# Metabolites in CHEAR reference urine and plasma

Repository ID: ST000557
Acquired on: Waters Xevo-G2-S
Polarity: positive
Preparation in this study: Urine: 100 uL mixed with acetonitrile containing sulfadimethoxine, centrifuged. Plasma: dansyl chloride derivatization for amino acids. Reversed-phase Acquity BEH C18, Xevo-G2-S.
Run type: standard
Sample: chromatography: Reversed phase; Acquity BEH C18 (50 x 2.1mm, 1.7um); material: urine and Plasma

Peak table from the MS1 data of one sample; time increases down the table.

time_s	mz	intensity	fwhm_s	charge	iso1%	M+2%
262	156.956	2.2e2	7	-	-	-
262	112.519	1.7e2	24	-	-	-
262	422.822	1.6e2	8	-	-	-
263	266.934	4.0e2	22	-	-	-
263	179.015	3.3e2	7	-	-	-
263	172.954	3.1e2	13	-	-	-
263	229.157	2.4e2	13	-	-	-
263	199.980	2.3e2	17	-	-	-
264	118.085	5.3e2	32	-	-	-
264	158.002	4.8e2	22	-	-	-
264	112.023	4.6e2	5	-	-	-
264	476.297	3.6e2	6	-	-	-
265	111.535	3.7e2	9	-	-	-
265	331.877	2.4e2	10	-	-	-
266	697.431	5.2e2	5	-	-	-
266	110.016	2.8e2	8	-	-	-
266	172.984	2.4e2	10	-	-	-
266	104.107	2.4e2	11	-	-	-
266	315.878	2.3e2	11	-	-	-
266	157.086	2.1e2	19	-	-	-
266	208.094	1.9e2	8	-	-	-
266	701.428	1.9e2	4	-	-	-
266	81.518	1.4e2	7	-	-	-
267	279.085	4.6e2	9	-	-	-
267	130.960	4.0e2	8	-	-	-
267	278.892	3.0e2	11	-	-	-
267	305.884	2.8e2	17	-	-	-
267	267.941	2.7e2	17	-	-	-
267	389.838	2.5e2	27	-	-	-
267	258.875	2.2e2	9	-	-	-
268	557.260	2.6e2	14	-	-	-
268	159.954	1.7e2	5	-	-	-
268	388.241	1.4e2	9	-	-	-
268	142.985	1.3e2	11	-	-	-
269	312.872	2.4e2	11	-	-	-
269	296.861	2.3e2	10	-	-	-
269	259.887	1.8e2	10	-	-	-
269	383.864	1.8e2	10	-	-	-
269	148.974	1.7e2	8	-	-	-
269	183.978	1.6e2	12	-	-	-
269	287.911	1.4e2	12	-	-	-
270	290.043	3.7e2	17	-	-	-
270	308.877	3.2e2	6	-	-	-
270	264.927	2.7e2	9	-	-	-
270	404.811	2.3e2	10	-	-	-
270	180.948	1.9e2	7	-	-	-
270	390.842	1.9e2	7	-	-	-
270	178.123	1.8e2	8	-	-	-
270	423.803	1.6e2	7	-	-	-
271	293.848	2.6e2	11	-	-	-
271	304.881	2.5e2	11	-	-	-
271	172.967	2.1e2	8	-	-	-
272	381.726	4.3e2	5	-	-	-
272	219.986	3.7e2	7	-	-	-
272	266.928	2.9e2	11	-	-	-
272	131.540	2.4e2	8	-	-	-
272	520.315	2.2e2	8	-	-	-
273	392.804	3.9e2	7	-	-	-
273	186.985	3.8e2	9	-	-	-
273	111.521	3.5e2	14	-	-	-
273	104.105	3.2e2	31	-	-	-
273	494.819	3.2e2	10	-	-	-
273	520.327	2.7e2	9	-	-	-
273	143.993	1.3e2	6	-	-	-
274	179.011	3.8e2	11	-	-	-
274	194.121	3.7e2	8	-	-	-
274	308.889	3.2e2	4	-	-	-
274	184.958	2.9e2	17	-	-	-
274	237.045	2.3e2	8	-	-	-
274	278.903	2.0e2	4	-	-	-
274	295.849	2.0e2	8	-	-	-
274	476.302	1.5e2	6	-	-	-
275	158.006	4.9e2	14	-	-	-
275	181.984	4.2e2	14	-	-	-
275	205.952	3.7e2	8	-	-	-
275	144.986	2.9e2	9	-	-	-
275	255.952	2.4e2	8	-	-	-
275	110.025	2.2e2	18	-	-	-
275	494.810	1.9e2	9	-	-	-
275	176.947	1.5e2	9	-	-	-
276	186.977	4.6e2	5	-	-	-
276	140.992	3.9e2	6	-	-	-
276	255.940	2.5e2	9	-	-	-
276	201.990	2.3e2	5	-	-	-
276	190.977	2.2e2	9	-	-	-
276	278.888	1.6e2	7	-	-	-
277	177.970	5.1e2	14	-	-	-
277	275.057	2.6e2	12	-	-	-
277	320.891	2.4e2	9	-	-	-
277	142.991	2.0e2	7	-	-	-
277	176.925	1.7e2	9	-	-	-
279	172.955	3.7e2	12	-	-	-
281	179.016	4.4e2	10	-	-	-
281	284.920	3.0e2	10	-	-	-
281	237.053	2.7e2	7	-	-	-
281	312.866	1.7e2	11	-	-	-
282	286.899	3.8e2	8	-	-	-
282	236.956	3.7e2	13	-	-	-
282	81.520	3.1e2	8	-	-	-
282	312.012	2.7e2	12	-	-	-
